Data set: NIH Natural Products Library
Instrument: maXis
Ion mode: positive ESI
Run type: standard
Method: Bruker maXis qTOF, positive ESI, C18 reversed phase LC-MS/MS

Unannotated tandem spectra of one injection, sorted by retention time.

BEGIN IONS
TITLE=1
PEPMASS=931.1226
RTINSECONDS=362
105.0699 17
120.0853 16
130.0698 20
132.0802 62
133.0913 21
177.9318 15
187.1490 18
190.0517 17
217.8360 23
246.9424 17
262.1451 21
273.1471 28
301.1401 16
331.2237 15
336.1172 15
363.1982 20
387.1248 18
401.2809 16
409.2540 15
420.2118 91
421.2208 49
422.2250 25
423.2054 17
437.1908 17
466.2207 100
467.2223 32
467.2839 15
473.0624 17
477.9623 16
489.3072 26
510.1846 22
511.2119 21
529.2101 19
760.6125 18
786.9981 16
888.3157 19
END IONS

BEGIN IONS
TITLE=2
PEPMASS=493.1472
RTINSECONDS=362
117.0772 60
155.0633 86
171.0597 42
181.9874 70
195.0004 82
208.9774 78
215.0864 68
218.0652 92
223.8727 72
239.7889 98
240.9831 72
257.9974 56
258.9926 78
284.1656 72
291.0104 46
292.0299 80
322.1479 88
357.1472 76
365.1463 68
366.1360 62
369.1338 54
370.1687 56
371.1305 82
374.1349 100
380.0830 72
383.1506 74
401.1334 56
415.6606 44
419.1657 72
421.2220 54
433.4328 46
437.1867 64
443.2081 76
447.2102 88
452.6688 68
453.1898 92
END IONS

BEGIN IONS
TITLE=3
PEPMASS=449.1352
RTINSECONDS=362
179.0486 35
186.0778 70
196.0384 64
200.9680 64
220.0329 49
240.8349 46
240.9924 69
254.9885 51
255.9715 41
257.2148 58
258.9830 35
270.9858 57
273.9689 53
284.0046 85
291.0308 39
292.9830 57
324.2160 35
329.0612 43
337.3224 50
346.2005 66
351.1342 50
352.1285 43
365.1448 54
366.7533 36
369.1375 41
371.1458 57
376.0853 43
382.8040 39
383.1594 100
384.1564 42
387.1542 59
401.1573 59
405.1546 84
406.1757 45
419.1739 58
423.1642 45
END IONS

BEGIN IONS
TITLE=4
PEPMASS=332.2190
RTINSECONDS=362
100.0364 36
116.9049 53
143.0928 37
148.0683 40
165.0560 30
198.9922 41
240.2639 100
241.2706 27
272.9223 25
END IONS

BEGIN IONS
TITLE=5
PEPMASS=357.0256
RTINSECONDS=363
107.9754 53
146.0771 29
163.0804 41
189.0551 48
202.2313 48
233.1206 39
261.1456 100
319.1936 30
337.1618 57
354.3695 32
END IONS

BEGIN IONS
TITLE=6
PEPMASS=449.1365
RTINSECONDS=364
135.9073 39
147.8808 6
179.1420 50
193.0129 57
209.9540 52
222.9760 45
232.1310 40
234.9871 42
276.1146 56
288.0001 42
291.0262 100
291.1736 28
294.0061 26
303.1711 52
332.1156 38
336.0554 38
351.1435 35
365.0784 42
369.1511 49
371.1496 40
383.1587 41
384.1411 39
387.1506 25
401.1451 43
401.1974 33
404.1489 50
405.1658 49
419.2150 39
419.5166 24
420.1813 38
437.1745 52
444.1517 31
445.3311 33
END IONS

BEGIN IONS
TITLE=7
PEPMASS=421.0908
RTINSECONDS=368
107.9732 24
140.0969 35
161.0937 21
176.8873 19
203.0414 24
229.1655 16
255.9619 30
279.8741 21
298.2699 16
321.1495 30
343.1299 27
363.2285 10
387.1385 23
419.1810 100
END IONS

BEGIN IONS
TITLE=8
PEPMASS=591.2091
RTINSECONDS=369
115.0358 65
276.8719 29
295.9304 53
297.8401 47
302.9315 65
321.9761 69
325.2808 48
334.2875 48
357.1392 69
365.1270 97
371.1707 100
381.2047 78
429.2904 33
430.6895 22
431.3175 57
450.3339 64
457.0063 57
457.1552 47
461.3692 67
467.4812 57
501.3324 21
501.6088 41
542.0421 50
589.4467 47
END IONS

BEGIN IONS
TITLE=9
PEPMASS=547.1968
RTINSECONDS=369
151.9733 62
211.1059 34
221.0493 54
260.7184 88
300.3631 100
329.2522 60
341.0534 68
345.3600 60
350.7476 58
355.1673 46
367.0006 52
371.1530 78
372.1544 44
377.1586 66
383.3138 40
386.8836 74
394.3376 82
419.1775 76
456.5256 56
458.1345 78
463.1279 56
488.2945 66
498.7067 78
520.9138 70
532.2999 66
545.3602 52
END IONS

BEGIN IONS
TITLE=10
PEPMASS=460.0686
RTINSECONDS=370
200.1026 9
211.0366 10
232.1276 11
235.0691 10
245.8799 9
259.0838 9
260.0987 9
272.0865 13
273.0998 13
274.0939 9
275.0817 20
287.0858 15
300.0961 12
301.0973 22
302.0247 11
302.1024 100
302.1492 13
303.0755 16
303.1117 28
307.2178 10
318.0989 20
319.1030 11
333.1219 59
333.2187 10
334.1254 22
336.3249 9
344.0927 10
350.3044 9
351.1340 31
355.9030 9
360.1012 9
360.1404 15
361.1267 16
373.1689 14
379.1172 9
430.1818 11
END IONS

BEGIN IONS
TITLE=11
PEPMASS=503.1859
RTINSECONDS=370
128.9609 72
156.9525 74
168.1334 81
168.9783 9
183.9174 52
190.0159 48
222.0152 69
240.9552 60
247.0923 26
255.9617 45
303.1638 67
349.2696 60
362.2086 62
368.3327 45
371.1614 76
379.1637 55
383.1698 100
389.3815 60
401.1610 55
402.0305 74
405.8385 53
419.1859 67
433.1881 72
435.2991 64
443.1826 78
459.1534 78
501.3550 69
END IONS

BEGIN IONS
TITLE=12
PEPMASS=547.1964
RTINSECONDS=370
147.9253 9
178.9899 55
209.0895 48
211.0915 100
226.1474 57
232.8681 57
249.1458 66
303.1222 61
313.0360 62
327.9030 21
361.1412 68
369.1391 77
371.1517 73
401.1731 55
422.1331 46
464.1910 59
481.2440 52
544.2363 73
END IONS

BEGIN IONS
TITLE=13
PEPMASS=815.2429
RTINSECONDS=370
170.0849 58
181.0862 68
199.0847 49
214.9433 58
221.7721 53
262.1038 41
301.1572 44
318.1557 53
356.9175 47
359.1922 93
365.1311 75
369.2003 49
371.1518 69
393.2753 81
400.9059 34
439.5032 59
469.1742 81
482.1789 53
482.2488 41
484.1913 58
517.6622 49
528.8481 83
537.4001 51
547.8732 59
583.6195 39
606.0690 53
627.0817 36
691.3314 80
692.2894 46
707.3156 58
729.3861 100
733.3445 51
744.3970 64
748.4807 75
772.1218 58
812.7035 68
END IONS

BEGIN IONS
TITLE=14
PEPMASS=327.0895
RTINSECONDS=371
104.0653 100
132.8296 68
160.1276 70
162.9379 63
163.1869 18
185.2045 42
186.2193 58
187.2278 48
195.1809 50
216.9877 33
323.0378 25
END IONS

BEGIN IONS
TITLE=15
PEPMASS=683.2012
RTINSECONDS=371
111.0892 46
112.0752 43
127.0357 64
134.9991 50
150.9837 47
177.1096 56
195.0614 25
200.1054 64
265.9701 35
274.9178 46
289.0037 49
314.0016 76
328.1554 33
366.1475 100
369.1467 36
371.1628 33
371.1736 49
372.1431 58
375.3097 26
391.1823 60
412.9825 64
490.1525 39
509.1436 37
510.1860 24
533.1683 33
541.1531 58
591.1346 61
598.1818 43
625.0898 51
679.4406 24
681.0711 37
681.4140 39
681.4681 58
END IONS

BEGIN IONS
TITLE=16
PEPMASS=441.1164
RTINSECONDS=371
125.0961 40
133.0636 41
162.9811 20
173.0123 28
176.1574 50
184.0686 20
215.1768 39
239.0543 5
260.0024 36
270.9791 27
331.1764 38
340.3225 27
357.1695 32
359.1394 37
366.1548 40
371.1609 100
372.1623 43
372.3428 17
372.4350 10
391.1981 31
419.1818 22
419.2364 33
435.2161 30
438.4899 33
END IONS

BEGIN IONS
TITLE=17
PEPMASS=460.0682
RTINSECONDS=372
258.0710 4
259.0828 5
273.1025 14
275.0825 6
287.0806 27
288.0838 5
300.0915 8
301.0939 14
302.1050 100
303.0771 8
303.1049 22
304.1093 6
318.0994 18
319.1036 6
333.1222 40
334.1273 12
351.1339 16
360.1317 10
379.1311 6
END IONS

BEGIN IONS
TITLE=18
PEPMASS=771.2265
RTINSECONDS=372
169.0794 64
199.0933 87
219.0568 70
223.8370 100
262.2282 70
281.9190 87
292.2375 77
348.8943 66
367.6687 68
371.1584 94
387.8831 60
421.3324 62
435.2168 60
439.1491 92
442.0693 72
454.1396 55
464.2430 53
476.2323 75
484.2137 77
496.8380 64
507.2507 77
507.8202 66
565.7856 53
579.0278 66
602.0927 83
618.3660 59
645.3300 85
668.1177 66
678.4928 53
691.3426 53
699.3672 57
700.3992 55
727.3641 68
760.0092 74
768.8079 59
769.0728 57
END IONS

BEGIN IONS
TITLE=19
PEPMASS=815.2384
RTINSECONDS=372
201.0724 56
220.9402 49
243.1167 52
271.1629 75
303.9165 57
308.8879 56
323.8113 44
371.1632 59
372.1550 79
373.1617 46
386.9272 51
389.1816 69
392.1674 52
425.1280 57
455.7952 48
480.2365 85
482.1976 70
489.4174 62
523.2567 44
523.3295 43
539.3957 56
541.0564 79
552.7903 59
564.2576 56
574.6588 54
581.7321 100
584.7747 52
619.8170 46
625.8271 69
650.2639 72
673.0396 54
681.8252 46
686.9955 61
691.8974 74
692.9186 54
729.4489 46
END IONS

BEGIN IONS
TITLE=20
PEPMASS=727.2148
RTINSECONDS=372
142.0591 40
153.9575 35
158.9638 45
199.0905 61
232.0247 41
245.2003 41
262.0928 37
265.1433 65
271.1563 61
287.1393 50
306.1203 46
316.1852 40
347.1641 45
358.9059 57
371.1706 80
389.1882 55
448.7985 52
453.1524 39
457.1474 60
463.2591 54
464.2644 41
479.2295 39
483.2113 57
486.5552 44
507.1476 39
518.4465 49
521.3054 35
623.2308 44
641.3461 100
642.3322 45
644.3293 34
665.1937 45
676.4932 57
685.3845 57
705.1213 43
723.5045 34
END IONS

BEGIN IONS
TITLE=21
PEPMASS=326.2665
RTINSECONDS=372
105.0790 93
114.0413 59
117.0707 73
186.2142 100
186.9504 64
END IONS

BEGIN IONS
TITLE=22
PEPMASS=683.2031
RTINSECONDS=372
111.0369 70
140.0970 93
170.0902 64
173.0726 93
183.1007 75
183.9905 62
199.0946 71
260.1246 70
262.2991 50
271.1530 82
287.0449 55
287.0854 54
294.2176 71
296.9379 70
319.9727 54
331.1840 61
335.2312 54
341.2304 62
347.1748 100
371.1562 98
371.2149 52
372.1536 82
378.3274 73
387.1541 93
413.1569 75
501.3956 73
507.3404 54
509.1172 55
570.0544 71
584.1011 57
613.3183 55
643.6878 86
648.7422 80
679.3493 57
679.4458 59
680.4788 75
END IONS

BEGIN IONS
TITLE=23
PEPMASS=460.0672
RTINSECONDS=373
160.1681 6
173.0780 7
173.1513 7
175.0210 7
197.9829 8
205.9446 7
215.0691 6
235.1091 8
244.0997 14
247.0740 7
251.2933 7
257.0639 8
259.0867 10
272.1012 7
273.1177 7
274.1087 8
275.0801 12
286.0714 8
287.0826 19
300.0862 27
301.0995 19
302.1028 100
303.0810 11
303.1113 38
304.0820 8
318.1013 15
319.1035 7
326.9960 7
333.1248 42
334.1227 17
351.1329 25
352.1401 8
360.1370 15
364.0714 6
379.1321 10
435.1595 7
END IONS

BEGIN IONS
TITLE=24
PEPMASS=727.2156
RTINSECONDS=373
153.0600 60
155.0663 62
186.0780 69
187.1274 66
199.0979 88
200.9089 71
201.0726 72
229.1417 78
232.0794 62
243.1168 62
244.1309 63
261.0919 66
287.1564 92
356.8654 60
372.1706 57
397.7606 72
399.1842 63
432.1041 62
435.2126 62
435.2500 58
436.2097 80
463.2467 58
465.7668 72
479.2410 100
494.2465 63
565.1045 80
582.4767 63
603.3635 58
610.8419 62
641.3476 89
655.3685 83
660.5925 89
663.3730 62
675.3087 62
691.6623 68
717.5269 82
END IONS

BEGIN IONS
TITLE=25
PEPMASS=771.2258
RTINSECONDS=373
185.0802 88
192.9438 54
200.0973 67
225.1343 75
227.1186 67
240.9185 63
261.1144 85
263.1089 60
273.1330 65
287.1530 65
305.9011 71
307.1416 100
347.3127 96
401.1616 77
419.1824 77
419.2354 62
420.2140 90
435.1919 73
439.1243 63
450.0308 56
459.2608 85
493.1188 56
523.2910 75
535.0919 75
537.3873 71
539.3867 58
541.1169 83
553.0995 58
565.1140 77
575.0790 56
617.0654 90
645.3405 62
668.4525 65
683.4636 73
685.1661 65
739.9467 58
END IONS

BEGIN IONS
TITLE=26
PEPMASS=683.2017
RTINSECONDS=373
155.0659 38
170.0955 42
171.0573 51
199.0906 38
214.1157 36
215.0866 40
218.0948 44
229.1055 35
246.1034 38
254.1726 44
280.1641 35
287.1427 41
303.1227 33
305.1219 35
331.1685 46
347.1532 36
357.1324 40
371.1576 46
392.8380 43
399.1034 55
419.2721 44
426.8001 32
436.2164 54
502.1628 33
583.3080 42
593.6885 45
596.1254 32
597.3141 100
597.9199 39
598.3370 37
599.2980 47
599.3418 41
611.3339 35
645.3859 35
653.3994 43
681.4462 51
END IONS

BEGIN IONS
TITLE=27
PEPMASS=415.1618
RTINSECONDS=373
95.0830 26
135.9607 58
149.1262 75
154.0515 68
198.0025 68
218.1198 9
228.9881 90
312.3045 100
337.1326 40
357.1888 74
371.1576 58
372.1552 30
373.1426 67
374.1583 67
390.1680 53
397.2765 54
411.2095 21
END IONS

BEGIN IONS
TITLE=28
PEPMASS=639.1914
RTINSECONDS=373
114.0286 71
144.0683 81
156.0639 74
171.0703 53
186.9042 62
199.1019 90
226.9578 91
228.0884 52
243.1129 74
243.1397 90
271.1450 59
287.1512 95
297.2262 79
303.1420 60
324.1769 59
365.1964 59
371.1845 100
372.1629 69
383.2055 67
401.2214 85
404.1570 57
405.4303 72
420.7731 86
465.2258 88
485.8138 78
490.2194 62
501.1375 64
513.2574 79
534.3095 66
553.3040 64
567.3209 74
581.3148 55
621.3196 79
628.0350 67
637.2812 67
637.4370 60
END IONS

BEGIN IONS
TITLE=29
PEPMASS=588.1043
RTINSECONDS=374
171.0989 29
174.0495 23
210.0896 30
211.0889 38
227.1366 38
246.0739 30
298.1534 20
300.1465 36
309.1715 33
310.2398 30
322.0339 30
325.0698 28
371.1413 33
385.1678 39
388.2048 23
390.1955 33
409.2101 19
432.1914 100
432.2862 16
432.7167 18
433.1986 28
434.1960 11
435.8273 19
440.0590 29
476.1900 26
477.1710 24
477.2625 16
503.0864 17
505.2941 17
527.0974 22
538.2087 19
541.1354 19
542.2425 23
571.3099 27
585.2564 24
END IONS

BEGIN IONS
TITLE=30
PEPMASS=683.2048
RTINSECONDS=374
135.0063 41
141.0552 41
155.0657 66
165.0946 36
171.0642 63
218.0743 43
222.8795 41
229.1057 49
237.0695 59
240.9958 40
243.1272 34
259.1179 41
273.1562 39
287.1380 66
304.2466 39
331.1757 38
347.1492 39
365.1524 42
409.2667 38
427.8412 41
435.2104 54
518.8776 42
552.2716 41
568.1985 36
569.0291 41
582.1552 49
586.6587 44
597.3264 100
598.3256 62
611.3539 38
621.6177 42
632.3372 36
639.3331 41
679.4595 49
680.4720 41
681.4362 65
END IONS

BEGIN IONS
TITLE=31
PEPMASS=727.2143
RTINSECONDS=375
127.0360 71
142.0616 77
169.0848 68
170.0904 77
170.9637 55
199.0992 71
214.1158 60
227.1277 97
243.1138 100
262.1028 61
271.1632 65
282.9227 56
301.1371 85
304.9343 68
371.1674 50
389.9795 65
397.1616 68
399.1831 53
400.1938 50
417.0623 66
419.1869 65
439.1412 66
449.1743 65
457.1479 73
463.2485 56
479.2589 79
547.3202 58
548.2006 73
561.3497 52
627.3273 61
641.3537 66
655.9766 55
657.2363 55
669.3742 69
719.8242 58
724.0193 55
END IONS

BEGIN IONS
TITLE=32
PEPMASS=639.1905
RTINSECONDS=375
107.9651 41
125.0540 33
136.8767 31
142.0628 33
170.0904 38
171.0704 53
175.9597 37
183.1063 43
186.0824 33
192.1209 37
199.0951 37
246.1052 42
248.9453 37
253.9284 33
274.1340 30
287.1457 61
301.1425 100
303.0015 31
309.1927 29
347.1682 39
348.1739 30
357.1439 29
358.1413 34
361.1905 54
371.1571 57
372.1669 34
378.8235 43
392.1797 30
408.7555 33
443.9381 34
544.5439 33
553.2962 59
554.3038 67
635.2232 30
636.2670 54
636.7441 30
END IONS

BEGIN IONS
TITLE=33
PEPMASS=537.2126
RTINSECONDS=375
127.0360 87
128.9522 96
140.9677 94
167.1313 51
223.0399 60
251.1862 72
261.1049 83
323.0635 28
357.1439 87
371.1617 64
385.2617 28
413.1978 77
414.1855 38
421.1695 43
431.1946 87
455.2605 77
465.2518 79
476.2024 74
529.2612 85
530.2644 47
533.8499 100
534.3512 87
534.7101 55
535.2395 64
END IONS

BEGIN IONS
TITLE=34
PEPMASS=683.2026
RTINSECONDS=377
119.0928 68
129.9842 57
133.0690 65
134.0711 56
140.0850 57
141.0501 57
144.9294 48
170.0874 47
187.1026 43
227.1152 60
231.1280 51
233.1020 61
247.1080 48
253.0723 53
259.1046 53
271.1462 53
273.9127 69
276.1175 43
301.1416 55
385.1749 47
401.1729 49
405.1647 49
406.1754 100
406.2115 56
419.2307 62
422.2312 56
435.2036 57
441.1403 44
457.0576 48
512.3056 52
517.0058 55
595.2161 52
597.2231 51
597.3496 45
598.3052 52
605.2804 52
END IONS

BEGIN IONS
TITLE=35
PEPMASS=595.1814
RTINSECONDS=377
112.0457 20
127.0322 27
128.9564 18
140.0756 18
141.0454 21
155.0682 20
183.1005 21
185.1043 23
188.0594 25
200.1091 30
215.0892 36
236.8974 20
243.1194 22
247.2018 20
256.3121 27
261.0432 23
271.1467 23
288.6824 26
295.9507 23
303.1339 27
306.1339 19
317.1107 41
321.2624 21
331.1710 40
334.1894 19
398.6813 19
436.2090 19
469.2377 51
470.2372 22
505.7631 23
509.2702 100
537.2997 19
538.3463 22
551.3026 21
568.8474 20
581.5106 21
END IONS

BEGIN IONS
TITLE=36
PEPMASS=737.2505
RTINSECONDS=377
103.0345 51
192.9490 54
218.9123 57
311.1128 46
349.9841 46
353.2534 52
371.1539 100
372.1516 90
388.2865 40
414.2332 43
432.0869 61
444.9651 43
454.8179 45
457.4746 43
518.1197 48
529.1913 42
540.3246 39
541.2364 45
546.3416 33
550.1677 49
565.1461 45
569.3137 67
619.1971 49
625.1494 42
634.4245 42
670.2381 40
671.5733 60
677.3460 45
685.2900 52
699.3875 36
719.3287 42
728.8402 36
735.4778 54
END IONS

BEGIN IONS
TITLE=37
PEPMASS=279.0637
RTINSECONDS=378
116.9973 4
121.0286 16
122.0275 4
123.9056 5
148.8829 4
149.0226 100
150.0261 13
167.0279 5
END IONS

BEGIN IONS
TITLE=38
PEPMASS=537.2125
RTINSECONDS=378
133.0773 52
177.1042 88
181.9548 60
245.0125 79
253.0214 96
263.1631 71
284.3027 73
285.0482 58
287.0578 71
302.1420 69
311.2915 69
317.0983 58
336.9125 71
346.1734 50
371.1566 52
375.1705 63
385.8857 50
393.0381 10
400.8497 44
402.2296 54
419.1609 88
433.6765 60
438.1560 23
464.2420 46
465.6797 42
478.2748 67
505.3061 35
535.3391 100
END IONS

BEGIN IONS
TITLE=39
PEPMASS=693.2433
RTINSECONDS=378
135.0938 51
158.9685 44
240.9117 45
288.9256 41
301.0705 46
301.1366 100
302.1385 47
309.2757 37
320.7486 46
330.8900 35
334.1782 51
360.1619 34
366.0669 61
368.2406 41
371.1681 61
375.1628 40
381.0374 44
387.1614 35
391.4260 46
403.2001 44
406.2431 54
411.4667 39
412.2625 42
419.1956 31
431.7927 45
481.3352 42
518.7672 41
564.0436 39
665.8083 75
681.7874 47
689.8714 39
690.5041 36
691.1318 36
691.3307 30
691.4458 41
691.6342 53
END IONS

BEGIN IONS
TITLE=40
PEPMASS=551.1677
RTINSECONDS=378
111.0377 32
120.0502 38
123.0541 38
127.0354 59
128.0448 37
133.8475 47
148.9290 46
149.0602 46
155.0680 32
156.0667 38
171.0593 57
184.1089 32
185.0743 34
199.0929 51
273.1356 38
287.1410 60
303.1416 100
309.0167 34
328.0360 40
329.2375 52
336.1275 44
336.9819 46
337.1902 38
425.1977 36
425.2543 53
436.9862 34
443.1989 37
463.2819 38
465.2427 64
466.2673 34
478.6884 37
479.2814 34
492.5784 40
493.0202 39
493.2943 37
537.3672 37
END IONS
